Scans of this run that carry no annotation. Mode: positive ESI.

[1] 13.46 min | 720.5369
mz[720.542] = 100
mz[608.424] = 36
mz[278.143] = 34
mz[380.321] = 32
mz[496.292] = 30
mz[324.144] = 27
mz[548.393] = 23
mz[436.269] = 19
mz[372.252] = 14
mz[392.275] = 13
mz[452.319] = 13
mz[497.291] = 12
mz[260.127] = 11
mz[378.301] = 10

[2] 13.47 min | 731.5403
mz[474.380] = 100
mz[236.150] = 60
mz[731.541] = 41
mz[496.367] = 37
mz[456.373] = 31
mz[478.344] = 14
mz[475.381] = 13
mz[497.367] = 12
mz[729.563] = 10
mz[162.115] = 9
mz[729.010] = 7
mz[521.399] = 6
mz[728.659] = 6
mz[394.344] = 6

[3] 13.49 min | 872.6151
mz[872.622] = 100
mz[323.114] = 76
mz[815.565] = 38
mz[305.102] = 36
mz[812.604] = 22
mz[277.107] = 18
mz[324.117] = 17
mz[287.092] = 16
mz[593.274] = 15
mz[870.604] = 15
mz[816.568] = 15
mz[259.095] = 14
mz[700.474] = 12
mz[592.267] = 12

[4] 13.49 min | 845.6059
mz[845.612] = 100
mz[843.610] = 40
mz[843.544] = 25
mz[842.646] = 24
mz[565.242] = 21
mz[279.086] = 14
mz[566.246] = 13
mz[504.246] = 12
mz[673.459] = 12
mz[783.583] = 12
mz[733.479] = 10
mz[323.163] = 10
mz[784.583] = 9
mz[297.101] = 9

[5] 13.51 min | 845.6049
mz[845.614] = 100
mz[785.588] = 17
mz[842.646] = 15
mz[503.250] = 13
mz[843.626] = 13
mz[565.247] = 13
mz[733.487] = 11
mz[297.099] = 11
mz[279.088] = 11
mz[235.098] = 10
mz[207.100] = 7
mz[786.597] = 7
mz[674.468] = 6
mz[843.535] = 6

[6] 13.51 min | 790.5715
mz[790.580] = 100
mz[678.447] = 12
mz[788.637] = 10
mz[548.403] = 10
mz[788.587] = 9
mz[566.355] = 9
mz[465.247] = 8
mz[680.466] = 8
mz[786.606] = 8
mz[787.537] = 8
mz[123.095] = 8
mz[549.380] = 8
mz[161.068] = 7
mz[295.205] = 7

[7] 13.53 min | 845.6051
mz[845.617] = 100
mz[279.088] = 22
mz[842.653] = 18
mz[843.659] = 15
mz[297.098] = 13
mz[733.491] = 11
mz[785.595] = 10
mz[565.243] = 10
mz[673.466] = 8
mz[786.599] = 7
mz[843.549] = 6
mz[503.249] = 5
mz[734.492] = 5
mz[504.255] = 4

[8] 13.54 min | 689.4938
mz[689.502] = 100
mz[687.519] = 40
mz[577.375] = 38
mz[465.246] = 16
mz[686.547] = 14
mz[353.126] = 9
mz[579.385] = 9
mz[251.145] = 8
mz[578.385] = 7
mz[130.085] = 7
mz[339.311] = 7
mz[393.394] = 7
mz[397.388] = 6
mz[404.369] = 6

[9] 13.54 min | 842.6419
mz[279.089] = 100
mz[842.651] = 64
mz[297.098] = 56
mz[785.596] = 31
mz[673.471] = 30
mz[733.492] = 30
mz[207.104] = 21
mz[839.564] = 18
mz[189.090] = 17
mz[561.345] = 17
mz[503.248] = 17
mz[233.080] = 15
mz[565.249] = 15
mz[734.484] = 14

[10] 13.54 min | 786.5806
mz[786.591] = 100
mz[784.585] = 83
mz[677.427] = 41
mz[678.450] = 32
mz[279.094] = 29
mz[235.098] = 29
mz[122.102] = 21
mz[548.389] = 20
mz[505.280] = 19
mz[674.453] = 19
mz[128.857] = 17
mz[207.108] = 17
mz[784.473] = 17
mz[266.174] = 16

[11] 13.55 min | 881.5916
mz[591.262] = 100
mz[609.276] = 61
mz[877.608] = 26
mz[608.264] = 25
mz[869.566] = 22
mz[881.593] = 17
mz[878.610] = 15
mz[879.603] = 10
mz[531.243] = 10
mz[549.248] = 8
mz[735.536] = 7
mz[531.281] = 7
mz[592.259] = 7
mz[869.635] = 6

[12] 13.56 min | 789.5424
mz[789.552] = 100
mz[786.593] = 25
mz[677.423] = 16
mz[729.524] = 10
mz[678.442] = 10
mz[279.087] = 10
mz[617.409] = 8
mz[207.097] = 8
mz[787.597] = 8
mz[674.466] = 7
mz[280.099] = 7
mz[565.302] = 7
mz[786.660] = 5
mz[129.109] = 5

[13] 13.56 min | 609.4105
mz[609.418] = 100
mz[298.334] = 4
mz[130.169] = 4
mz[606.598] = 4
mz[605.498] = 3
mz[441.227] = 3
mz[606.407] = 3
mz[607.396] = 2

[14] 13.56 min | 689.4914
mz[689.499] = 100
mz[577.374] = 18
mz[687.520] = 12
mz[578.385] = 9
mz[465.247] = 8
mz[685.539] = 6
mz[686.536] = 6
mz[353.118] = 5
mz[579.372] = 5
mz[356.981] = 5
mz[466.252] = 5
mz[201.166] = 4
mz[543.357] = 4
mz[474.529] = 4

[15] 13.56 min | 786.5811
mz[786.591] = 100
mz[784.576] = 38
mz[279.086] = 36
mz[677.433] = 30
mz[235.098] = 26
mz[565.300] = 17
mz[285.144] = 15
mz[672.441] = 13
mz[675.462] = 13
mz[236.148] = 11
mz[562.354] = 11
mz[474.382] = 11
mz[563.344] = 11
mz[678.445] = 11

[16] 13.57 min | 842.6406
mz[279.088] = 100
mz[785.589] = 72
mz[297.098] = 59
mz[565.253] = 49
mz[235.101] = 48
mz[786.597] = 42
mz[733.491] = 31
mz[280.094] = 31
mz[673.465] = 30
mz[503.246] = 29
mz[621.382] = 27
mz[305.176] = 26
mz[734.500] = 26
mz[207.100] = 24

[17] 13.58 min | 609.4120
mz[609.418] = 100
mz[369.219] = 6
mz[441.230] = 5
mz[479.266] = 3
mz[606.555] = 3
mz[606.432] = 3
mz[607.415] = 2
mz[442.236] = 2

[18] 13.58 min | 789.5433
mz[789.553] = 100
mz[677.425] = 22
mz[786.590] = 20
mz[279.087] = 17
mz[787.592] = 14
mz[729.533] = 9
mz[678.434] = 8
mz[235.095] = 6
mz[505.286] = 5
mz[251.091] = 5
mz[562.334] = 5
mz[674.465] = 4
mz[617.405] = 4
mz[618.401] = 4

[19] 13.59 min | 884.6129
mz[591.261] = 100
mz[884.624] = 55
mz[592.267] = 35
mz[609.272] = 33
mz[559.233] = 20
mz[549.251] = 20
mz[608.266] = 18
mz[610.279] = 16
mz[531.239] = 16
mz[881.591] = 13
mz[882.602] = 9
mz[548.246] = 9
mz[532.236] = 9
mz[869.558] = 8

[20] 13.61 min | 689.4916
mz[689.497] = 100
mz[577.374] = 36
mz[579.390] = 13
mz[687.464] = 9
mz[578.375] = 8
mz[467.267] = 8
mz[465.241] = 7
mz[580.396] = 7
mz[353.128] = 7
mz[687.551] = 6
mz[442.291] = 5
mz[687.516] = 5
mz[205.893] = 5
mz[687.989] = 5

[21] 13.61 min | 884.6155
mz[591.261] = 100
mz[884.626] = 92
mz[609.269] = 57
mz[610.280] = 32
mz[592.269] = 30
mz[550.259] = 26
mz[608.267] = 25
mz[548.243] = 23
mz[374.160] = 20
mz[549.254] = 19
mz[559.236] = 19
mz[881.591] = 18
mz[531.241] = 18
mz[302.176] = 15

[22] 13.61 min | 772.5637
mz[772.571] = 100
mz[391.283] = 66
mz[335.219] = 31
mz[519.369] = 15
mz[392.297] = 11
mz[575.440] = 10
mz[336.220] = 10
mz[217.091] = 9
mz[716.514] = 9
mz[769.629] = 9
mz[159.098] = 8
mz[208.136] = 8
mz[618.430] = 8
mz[227.093] = 8

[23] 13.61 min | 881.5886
mz[877.628] = 100
mz[591.264] = 94
mz[878.629] = 72
mz[608.264] = 58
mz[879.594] = 56
mz[392.164] = 37
mz[374.169] = 35
mz[347.153] = 33
mz[869.578] = 32
mz[307.075] = 31
mz[609.271] = 30
mz[592.265] = 29
mz[498.363] = 28
mz[607.298] = 28

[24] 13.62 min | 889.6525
mz[887.570] = 100
mz[887.657] = 94
mz[591.263] = 84
mz[609.275] = 37
mz[610.276] = 33
mz[885.629] = 33
mz[559.237] = 31
mz[549.247] = 28
mz[592.265] = 28
mz[886.636] = 24
mz[531.244] = 19
mz[532.248] = 17
mz[560.243] = 16
mz[122.098] = 16

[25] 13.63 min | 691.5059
mz[691.508] = 100
mz[689.493] = 38
mz[579.385] = 20
mz[580.382] = 10
mz[578.375] = 6
mz[467.264] = 6
mz[577.363] = 6
mz[352.278] = 5
mz[465.246] = 5
mz[687.910] = 4
mz[635.445] = 3
mz[447.250] = 3
mz[152.119] = 3
mz[468.266] = 3

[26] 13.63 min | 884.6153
mz[884.619] = 100
mz[591.258] = 38
mz[609.264] = 23
mz[610.264] = 18
mz[881.585] = 17
mz[374.158] = 13
mz[592.262] = 13
mz[824.592] = 13
mz[559.237] = 11
mz[881.928] = 10
mz[882.585] = 9
mz[392.167] = 9
mz[826.618] = 9
mz[608.261] = 8

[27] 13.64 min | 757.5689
mz[757.566] = 100
mz[498.376] = 44
mz[236.147] = 31
mz[669.496] = 24
mz[391.277] = 20
mz[500.399] = 19
mz[753.655] = 18
mz[645.426] = 18
mz[754.567] = 18
mz[515.389] = 16
mz[691.507] = 15
mz[755.655] = 15
mz[755.549] = 15
mz[480.369] = 13

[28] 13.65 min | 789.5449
mz[789.546] = 100
mz[279.085] = 25
mz[729.523] = 16
mz[297.096] = 11
mz[617.400] = 8
mz[677.419] = 8
mz[786.582] = 7
mz[280.089] = 7
mz[261.075] = 6
mz[730.525] = 6
mz[207.101] = 5
mz[787.583] = 5
mz[505.275] = 4
mz[233.080] = 4

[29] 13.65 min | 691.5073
mz[691.507] = 100
mz[689.492] = 25
mz[579.387] = 23
mz[467.257] = 9
mz[577.373] = 6
mz[465.243] = 5
mz[580.385] = 5
mz[578.370] = 3
mz[355.139] = 3
mz[449.255] = 3
mz[353.118] = 3
mz[359.232] = 2
mz[686.965] = 2
mz[581.384] = 2

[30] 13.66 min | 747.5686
mz[747.572] = 100
mz[635.442] = 23
mz[745.550] = 14
mz[745.477] = 13
mz[709.375] = 10
mz[744.621] = 9
mz[144.110] = 8
mz[259.782] = 8
mz[731.723] = 8
mz[273.186] = 8
mz[561.253] = 8
mz[710.367] = 8
mz[116.070] = 8
mz[636.445] = 8

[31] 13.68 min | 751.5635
mz[751.568] = 100
mz[749.609] = 33
mz[748.602] = 29
mz[749.557] = 15
mz[749.502] = 14
mz[747.514] = 13
mz[380.318] = 12
mz[747.570] = 12
mz[747.664] = 11
mz[711.364] = 10
mz[469.318] = 9
mz[636.454] = 9
mz[107.087] = 8
mz[350.821] = 8

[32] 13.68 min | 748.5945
mz[748.601] = 100
mz[635.444] = 21
mz[745.566] = 15
mz[380.313] = 13
mz[746.552] = 12
mz[746.606] = 10
mz[676.585] = 10
mz[469.296] = 9
mz[622.927] = 8
mz[381.325] = 7
mz[744.890] = 7
mz[265.252] = 7
mz[301.199] = 6
mz[744.541] = 5

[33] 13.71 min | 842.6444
mz[279.085] = 100
mz[842.638] = 93
mz[785.591] = 75
mz[297.100] = 55
mz[733.482] = 51
mz[674.466] = 42
mz[783.595] = 42
mz[673.466] = 41
mz[280.091] = 33
mz[840.637] = 31
mz[235.099] = 29
mz[207.105] = 28
mz[675.471] = 27
mz[838.543] = 27

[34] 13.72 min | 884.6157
mz[884.625] = 100
mz[374.160] = 26
mz[824.601] = 22
mz[330.171] = 13
mz[607.281] = 13
mz[881.590] = 12
mz[591.256] = 10
mz[302.174] = 9
mz[328.152] = 9
mz[712.474] = 7
mz[608.295] = 7
mz[825.602] = 7
mz[772.498] = 7
mz[600.357] = 6

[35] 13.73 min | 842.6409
mz[279.087] = 100
mz[733.484] = 65
mz[842.647] = 60
mz[297.096] = 56
mz[261.076] = 47
mz[673.468] = 46
mz[786.593] = 35
mz[840.633] = 24
mz[785.585] = 23
mz[217.088] = 22
mz[561.335] = 21
mz[251.094] = 19
mz[233.073] = 19
mz[502.316] = 19

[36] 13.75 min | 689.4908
mz[689.496] = 100
mz[577.368] = 56
mz[465.246] = 31
mz[579.387] = 18
mz[578.372] = 15
mz[380.311] = 7
mz[687.481] = 6
mz[580.378] = 5
mz[467.252] = 5
mz[151.073] = 5
mz[521.305] = 4
mz[533.386] = 4
mz[353.123] = 4
mz[403.245] = 4

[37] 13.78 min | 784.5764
mz[279.086] = 100
mz[297.096] = 55
mz[233.079] = 39
mz[729.532] = 25
mz[251.093] = 20
mz[784.571] = 17
mz[261.076] = 15
mz[617.398] = 12
mz[353.160] = 11
mz[677.424] = 11
mz[361.232] = 11
mz[177.088] = 10
mz[618.406] = 9
mz[280.089] = 9

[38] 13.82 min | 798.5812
mz[798.584] = 100
mz[686.455] = 17
mz[687.474] = 8
mz[795.540] = 5
mz[795.631] = 4
mz[795.591] = 4
mz[574.339] = 3
mz[259.165] = 3
mz[575.330] = 3
mz[794.659] = 3
mz[726.449] = 3
mz[796.539] = 3
mz[146.123] = 3
mz[630.404] = 2

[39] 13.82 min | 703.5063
mz[703.510] = 100
mz[591.381] = 19
mz[479.262] = 12
mz[592.392] = 6
mz[368.152] = 5
mz[270.221] = 4
mz[164.096] = 4
mz[701.564] = 4
mz[701.488] = 4
mz[351.253] = 4
mz[461.259] = 3
mz[700.534] = 3
mz[480.262] = 3
mz[700.634] = 3

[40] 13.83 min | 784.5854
mz[279.085] = 100
mz[297.096] = 46
mz[251.093] = 33
mz[729.518] = 22
mz[677.424] = 20
mz[361.234] = 19
mz[236.151] = 19
mz[498.371] = 18
mz[215.073] = 14
mz[595.413] = 14
mz[233.084] = 14
mz[207.099] = 13
mz[617.408] = 13
mz[782.653] = 13

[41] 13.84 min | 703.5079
mz[703.512] = 100
mz[591.386] = 27
mz[479.260] = 12
mz[592.389] = 10
mz[480.266] = 4
mz[593.395] = 3
mz[367.134] = 3
mz[701.552] = 2
mz[462.253] = 2
mz[164.092] = 1
mz[535.318] = 1
mz[701.442] = 1
mz[701.495] = 1
mz[461.252] = 1

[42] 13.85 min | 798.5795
mz[798.587] = 100
mz[686.460] = 11
mz[687.464] = 8
mz[795.552] = 4
mz[574.324] = 4
mz[500.265] = 3
mz[429.287] = 3
mz[795.645] = 3
mz[794.648] = 2
mz[553.382] = 2
mz[796.565] = 2
mz[518.276] = 2
mz[688.462] = 2
mz[691.522] = 2

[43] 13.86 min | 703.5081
mz[703.513] = 100
mz[591.387] = 35
mz[479.263] = 11
mz[592.391] = 11
mz[593.393] = 3
mz[480.265] = 2
mz[461.250] = 2
mz[367.137] = 2
mz[481.273] = 1
mz[535.325] = 1
mz[647.453] = 1
mz[462.257] = 1
mz[405.192] = 1
mz[349.125] = 1

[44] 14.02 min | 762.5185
mz[663.453] = 100
mz[495.267] = 82
mz[664.461] = 56
mz[551.332] = 44
mz[607.385] = 24
mz[439.211] = 22
mz[496.271] = 20
mz[760.601] = 20
mz[552.334] = 16
mz[499.387] = 15
mz[665.456] = 15
mz[102.127] = 14
mz[440.217] = 13
mz[498.293] = 12

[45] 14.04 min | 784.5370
mz[122.097] = 100
mz[123.097] = 15
mz[663.457] = 13
mz[124.087] = 9
mz[495.265] = 7
mz[118.124] = 6
mz[128.107] = 5
mz[551.336] = 4
mz[664.461] = 3
mz[107.074] = 3
mz[119.124] = 2

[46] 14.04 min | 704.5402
mz[704.545] = 100
mz[322.166] = 48
mz[286.146] = 30
mz[190.123] = 28
mz[350.160] = 27
mz[462.286] = 18
mz[245.117] = 18
mz[304.155] = 15
mz[434.285] = 15
mz[701.401] = 14
mz[701.526] = 13
mz[495.264] = 12
mz[664.453] = 12
mz[591.389] = 10

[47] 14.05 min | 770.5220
mz[108.080] = 100
mz[727.376] = 23
mz[495.258] = 16
mz[725.376] = 12
mz[109.077] = 11
mz[726.374] = 9
mz[252.170] = 7
mz[131.071] = 7
mz[663.451] = 7
mz[711.345] = 7
mz[743.384] = 7
mz[728.384] = 6
mz[664.458] = 6
mz[770.512] = 6

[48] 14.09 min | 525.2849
mz[525.289] = 100
mz[523.592] = 13
mz[522.261] = 8
mz[522.601] = 6
mz[270.314] = 5

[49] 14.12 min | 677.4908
mz[663.453] = 100
mz[495.266] = 70
mz[664.455] = 36
mz[151.061] = 28
mz[551.329] = 25
mz[439.205] = 22
mz[496.268] = 21
mz[677.485] = 17
mz[552.337] = 15
mz[607.390] = 14
mz[440.211] = 14
mz[675.457] = 11
mz[665.454] = 9
mz[388.010] = 6

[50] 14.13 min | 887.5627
mz[887.569] = 100
mz[609.271] = 93
mz[610.273] = 65
mz[591.261] = 55
mz[608.270] = 32
mz[885.648] = 26
mz[607.294] = 26
mz[611.280] = 23
mz[885.587] = 23
mz[225.140] = 22
mz[550.260] = 20
mz[533.251] = 20
mz[227.155] = 19
mz[592.268] = 19

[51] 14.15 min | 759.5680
mz[759.572] = 100
mz[647.451] = 19
mz[94.064] = 18
mz[535.326] = 8
mz[495.265] = 8
mz[236.146] = 7
mz[498.376] = 7
mz[517.313] = 7
mz[121.104] = 6
mz[432.258] = 6
mz[499.385] = 6
mz[739.737] = 6
mz[553.347] = 6
mz[596.916] = 6

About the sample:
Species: Cyanobacteria
Acquired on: maXis
Preparation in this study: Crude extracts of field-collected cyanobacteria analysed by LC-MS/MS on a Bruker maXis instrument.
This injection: method: maXis LC-MS/MS; material: field-collected marine cyanobacteria crude extract
Study: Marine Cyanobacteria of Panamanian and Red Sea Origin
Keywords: cyanobacteria
